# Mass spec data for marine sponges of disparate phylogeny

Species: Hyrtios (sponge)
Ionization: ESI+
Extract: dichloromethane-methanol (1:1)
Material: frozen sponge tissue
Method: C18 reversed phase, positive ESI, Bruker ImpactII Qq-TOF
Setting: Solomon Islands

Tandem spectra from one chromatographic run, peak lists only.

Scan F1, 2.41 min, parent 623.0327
m/z, INTENSITY
623.0327, 100
540.0053, 79
477.9872, 43
475.9932, 38

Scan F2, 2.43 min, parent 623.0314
m/z, INTENSITY
623.0329, 100
558.0187, 34
540.0064, 80
477.9896, 45
393.9701, 42

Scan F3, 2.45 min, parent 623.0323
m/z, INTENSITY
623.0324, 100
540.0078, 68
477.9885, 36

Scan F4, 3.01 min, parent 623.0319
m/z, INTENSITY
623.0321, 100
540.0054, 88
477.9894, 46
393.9710, 41

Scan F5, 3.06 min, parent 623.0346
m/z, INTENSITY
623.0325, 100
558.0156, 36
540.0065, 85
477.9898, 41
393.9708, 39

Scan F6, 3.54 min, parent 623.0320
m/z, INTENSITY
623.0324, 100
558.0164, 33
540.0065, 70
477.9898, 34

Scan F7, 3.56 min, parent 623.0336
m/z, INTENSITY
623.0334, 100
558.0154, 34
540.0060, 80
477.9901, 46
475.9941, 35

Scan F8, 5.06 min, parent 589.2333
m/z, INTENSITY
342.1746, 20
341.1721, 100
324.1450, 14
283.1270, 4
282.1239, 22

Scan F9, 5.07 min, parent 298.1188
m/z, INTENSITY
298.1185, 96
282.1187, 16
281.1159, 100
237.1232, 11
236.1182, 58

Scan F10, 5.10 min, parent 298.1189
m/z, INTENSITY
298.1185, 96
282.1194, 17
281.1156, 100
237.1224, 12
236.1179, 50

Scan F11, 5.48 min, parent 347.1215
m/z, INTENSITY
347.1212, 60
345.1055, 51
332.0978, 13
331.0952, 53
303.0996, 10
301.1164, 22
300.1130, 100
202.0680, 14
184.0584, 25
183.0548, 25

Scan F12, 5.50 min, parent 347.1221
m/z, INTENSITY
347.1218, 33
345.1061, 28
331.0948, 22
301.1166, 22
300.1130, 100
202.0691, 7
201.0660, 8
184.0587, 17
183.0552, 20
162.0550, 7

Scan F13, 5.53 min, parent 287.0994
m/z, INTENSITY
287.0993, 14
272.0867, 9
271.0862, 100
216.0809, 13
211.0518, 4
199.0534, 19
171.0584, 18
169.0073, 10
158.0462, 4
157.0429, 45

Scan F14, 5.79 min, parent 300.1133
m/z, INTENSITY
300.1131, 100
298.2524, 3
163.0730, 3

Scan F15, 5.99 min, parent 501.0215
m/z, INTENSITY
501.0211, 100
499.1458, 5
499.0232, 50
498.1565, 4
280.8826, 6
278.8833, 10
276.8863, 5
121.0645, 5

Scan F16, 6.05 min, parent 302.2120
m/z, INTENSITY
302.2116, 100
300.1132, 52
200.1432, 3

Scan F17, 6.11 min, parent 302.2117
m/z, INTENSITY
302.2121, 100
300.1134, 39
200.1455, 4

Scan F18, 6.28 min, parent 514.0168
m/z, INTENSITY
514.0159, 93
512.0184, 39
473.1614, 5
471.1452, 11
378.9465, 6
144.0444, 8
92.0578, 7
91.0543, 100

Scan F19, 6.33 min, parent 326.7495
m/z, INTENSITY
326.7492, 9
315.1001, 23
287.1051, 3
229.0605, 4
211.0500, 7
202.0680, 5
201.0658, 43
184.0584, 12
183.0552, 100
156.0441, 3

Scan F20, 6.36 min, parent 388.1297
m/z, INTENSITY
388.1290, 100
356.1046, 6
345.1108, 13
344.1042, 9
342.0862, 16
328.1089, 6
316.0840, 8
315.0774, 7
314.0930, 9
288.0897, 7

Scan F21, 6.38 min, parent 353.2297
m/z, INTENSITY
353.2297, 2
143.0640, 4
142.0544, 2
141.1212, 8
141.0480, 10
140.1180, 100
129.0481, 3
109.0763, 4
95.0603, 6

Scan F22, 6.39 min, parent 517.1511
m/z, INTENSITY
517.1511, 100
515.1371, 8
514.0170, 5
473.1614, 9
472.1492, 5
471.1448, 15
91.0543, 5

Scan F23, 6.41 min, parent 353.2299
m/z, INTENSITY
353.2301, 3
331.2339, 2
143.0635, 3
142.0552, 3
141.1214, 8
141.0481, 8
140.1181, 100
109.0759, 3
95.0604, 7

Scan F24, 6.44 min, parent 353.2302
m/z, INTENSITY
353.2297, 3
143.0637, 3
142.0547, 2
141.1212, 8
141.0479, 9
140.1181, 100
109.0759, 3
95.0604, 8

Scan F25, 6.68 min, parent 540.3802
m/z, INTENSITY
540.3788, 100
495.3217, 1
141.1208, 1
140.1180, 19

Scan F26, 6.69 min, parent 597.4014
m/z, INTENSITY
597.3999, 100
414.2999, 2
397.2915, 2
396.2884, 7
370.3105, 2
191.1793, 3
141.1206, 5
140.1178, 62
95.0601, 2

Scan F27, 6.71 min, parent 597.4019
m/z, INTENSITY
597.4008, 100
440.2792, 2
414.3001, 2
397.2921, 3
396.2897, 9
370.3101, 2
352.3000, 2
191.1789, 3
141.1209, 5
140.1179, 60

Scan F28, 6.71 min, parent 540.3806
m/z, INTENSITY
540.3801, 100
495.3221, 1
141.1211, 2
140.1180, 23
95.0607, 1

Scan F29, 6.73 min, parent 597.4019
m/z, INTENSITY
597.4015, 100
440.2802, 1
414.3012, 2
397.2935, 3
396.2900, 10
370.3115, 2
352.3001, 2
191.1795, 3
141.1209, 5
140.1181, 58

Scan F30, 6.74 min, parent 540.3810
m/z, INTENSITY
540.3807, 100
191.1807, 3
141.1215, 4
140.1183, 37

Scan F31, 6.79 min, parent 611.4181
m/z, INTENSITY
611.4171, 100
473.3266, 2
472.3217, 5
440.2799, 3
408.3252, 2
396.2899, 3
191.1790, 2
141.1213, 5
140.1182, 49
95.0607, 1

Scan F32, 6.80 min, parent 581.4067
m/z, INTENSITY
581.4065, 100
579.3898, 7
564.3268, 10
443.3004, 12
442.2948, 39
424.2842, 14
396.2890, 6
141.1210, 7
140.1181, 74
126.1022, 15

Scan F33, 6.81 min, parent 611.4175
m/z, INTENSITY
611.4167, 100
472.3182, 4
441.2830, 2
440.2800, 5
397.2931, 2
396.2900, 5
191.1797, 2
141.1214, 5
140.1182, 67
95.0607, 2

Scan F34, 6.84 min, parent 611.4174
m/z, INTENSITY
611.4163, 100
579.3903, 3
472.3217, 3
470.3259, 6
440.2788, 6
397.2932, 6
396.2894, 22
191.1790, 2
141.1212, 3
140.1179, 55

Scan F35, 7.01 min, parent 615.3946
m/z, INTENSITY
615.3935, 13
612.4197, 9
477.2866, 5
476.2826, 17
458.2724, 5
270.0794, 4
216.0693, 4
191.1791, 4
141.1208, 8
140.1179, 100

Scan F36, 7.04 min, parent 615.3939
m/z, INTENSITY
615.3938, 12
612.4203, 10
477.2863, 5
476.2830, 18
458.2721, 6
270.0797, 4
216.0691, 5
191.1792, 5
141.1210, 9
140.1181, 100

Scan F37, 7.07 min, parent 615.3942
m/z, INTENSITY
615.3937, 12
612.4197, 12
477.2863, 5
476.2831, 17
458.2723, 5
270.0794, 4
216.0695, 5
191.1793, 5
141.1211, 9
140.1181, 100

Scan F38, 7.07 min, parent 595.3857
m/z, INTENSITY
595.3853, 100
593.3690, 1
550.3282, 1
456.3120, 1
455.3349, 1
454.3320, 2
191.1790, 1
141.1210, 1
140.1181, 14
95.0604, 1

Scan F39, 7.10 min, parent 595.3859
m/z, INTENSITY
595.3849, 100
593.3706, 1
550.3274, 1
490.2618, 1
454.3326, 2
191.1792, 1
141.1211, 2
140.1180, 18
126.1032, 1
95.0603, 1

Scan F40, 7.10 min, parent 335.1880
m/z, INTENSITY
335.1877, 100
328.1813, 6
216.0799, 9
170.0746, 5
155.0638, 11
141.0481, 11
140.1185, 4
109.0764, 8
104.0708, 10
95.0861, 5

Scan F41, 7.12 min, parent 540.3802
m/z, INTENSITY
540.3795, 100
538.3818, 1
537.3804, 2
501.8554, 1
495.3214, 1
426.2999, 1
191.1798, 1
141.1210, 2
140.1181, 25
95.0603, 2

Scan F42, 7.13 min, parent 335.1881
m/z, INTENSITY
335.1875, 100
216.0807, 9
206.0811, 6
170.0745, 7
155.0633, 7
141.0473, 10
109.0759, 8
105.0701, 4
104.0708, 5
95.0854, 4

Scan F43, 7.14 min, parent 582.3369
m/z, INTENSITY
582.3352, 10
566.3278, 9
565.3279, 35
564.3248, 100
456.3369, 8
227.1415, 11
213.1248, 9
212.1180, 12
186.1023, 12
141.0479, 14

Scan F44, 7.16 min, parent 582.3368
m/z, INTENSITY
582.3358, 10
566.3277, 10
565.3274, 41
564.3243, 100
520.3345, 9
227.1411, 12
213.1252, 8
212.1179, 10
186.1017, 13
141.0480, 13

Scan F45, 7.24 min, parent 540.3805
m/z, INTENSITY
540.3793, 100
501.8556, 1
490.2622, 2
335.1384, 1
279.1121, 1
191.1790, 1
141.1210, 2
140.1180, 24
95.0604, 2

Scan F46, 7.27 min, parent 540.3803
m/z, INTENSITY
540.3793, 100
191.1800, 3
141.1215, 2
140.1181, 23
95.0608, 2

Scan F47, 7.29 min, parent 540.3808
m/z, INTENSITY
540.3790, 100
537.3817, 2
191.1794, 4
141.1200, 2
140.1180, 24

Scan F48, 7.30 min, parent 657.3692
m/z, INTENSITY
583.3392, 38
582.3363, 100
565.3284, 28
564.3254, 78
520.3352, 20
334.1218, 14
290.1320, 15
257.2253, 12
227.1417, 11
141.0481, 10

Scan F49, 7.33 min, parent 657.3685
m/z, INTENSITY
584.3395, 10
583.3393, 39
582.3361, 100
565.3289, 28
564.3256, 79
520.3350, 21
334.1212, 14
308.1061, 8
290.1323, 12
257.2260, 12

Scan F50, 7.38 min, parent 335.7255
m/z, INTENSITY
335.7247, 6
300.2212, 7
299.7180, 40
299.2163, 100
298.7104, 4
298.2085, 11
290.2115, 6
289.2040, 5
276.2137, 9
233.1518, 4

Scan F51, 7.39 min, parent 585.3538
m/z, INTENSITY
585.3522, 100
583.3057, 6
565.3279, 6
565.2936, 8
564.3248, 12
493.3895, 3
440.3144, 3
210.1127, 5
191.1786, 3
141.0472, 3

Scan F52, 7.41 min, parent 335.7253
m/z, INTENSITY
335.7253, 4
300.2198, 10
299.7183, 41
299.2165, 100
298.7100, 5
298.2086, 11
290.2114, 5
276.2146, 10
233.1503, 7
95.0854, 5

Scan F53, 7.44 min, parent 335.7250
m/z, INTENSITY
335.7234, 8
300.2196, 9
299.7184, 41
299.2166, 100
298.2085, 8
290.2114, 6
276.2134, 7
233.1510, 17
191.1791, 5
95.0853, 6

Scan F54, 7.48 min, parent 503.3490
m/z, INTENSITY
503.3482, 100
501.3102, 8
500.3068, 9
472.3055, 8
440.2793, 20
396.2885, 7
394.2727, 12
191.1795, 13
109.1006, 6
95.0863, 8

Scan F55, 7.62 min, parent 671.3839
m/z, INTENSITY
671.3841, 4
458.3178, 4
457.3146, 29
456.3110, 100
438.3012, 6
426.3005, 5
234.1530, 4
233.1497, 36
216.0801, 25
174.0763, 4

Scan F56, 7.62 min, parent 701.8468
m/z, INTENSITY
701.8459, 86
699.8478, 55
567.3447, 39
566.3408, 100
548.3307, 10
522.3519, 12
505.3434, 10
504.3412, 24
278.8840, 25
276.8857, 10

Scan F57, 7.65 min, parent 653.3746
m/z, INTENSITY
653.3752, 4
581.3589, 2
580.3564, 5
440.3091, 4
439.3044, 29
438.3006, 100
420.2895, 2
216.0802, 15
141.0483, 4
140.1187, 2

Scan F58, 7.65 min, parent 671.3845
m/z, INTENSITY
671.3839, 3
458.3177, 4
457.3147, 29
456.3113, 100
439.3046, 2
438.3010, 8
426.3010, 5
233.1498, 18
217.0829, 2
216.0804, 24

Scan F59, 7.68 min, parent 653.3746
m/z, INTENSITY
653.3745, 4
580.3572, 4
440.3083, 4
439.3036, 29
438.3003, 100
420.2904, 2
216.0800, 16
141.0483, 4
140.1182, 5

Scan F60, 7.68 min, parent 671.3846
m/z, INTENSITY
671.3840, 4
458.3176, 5
457.3144, 31
456.3107, 100
439.3039, 2
438.3010, 8
426.3003, 5
233.1497, 10
217.0834, 3
216.0800, 24
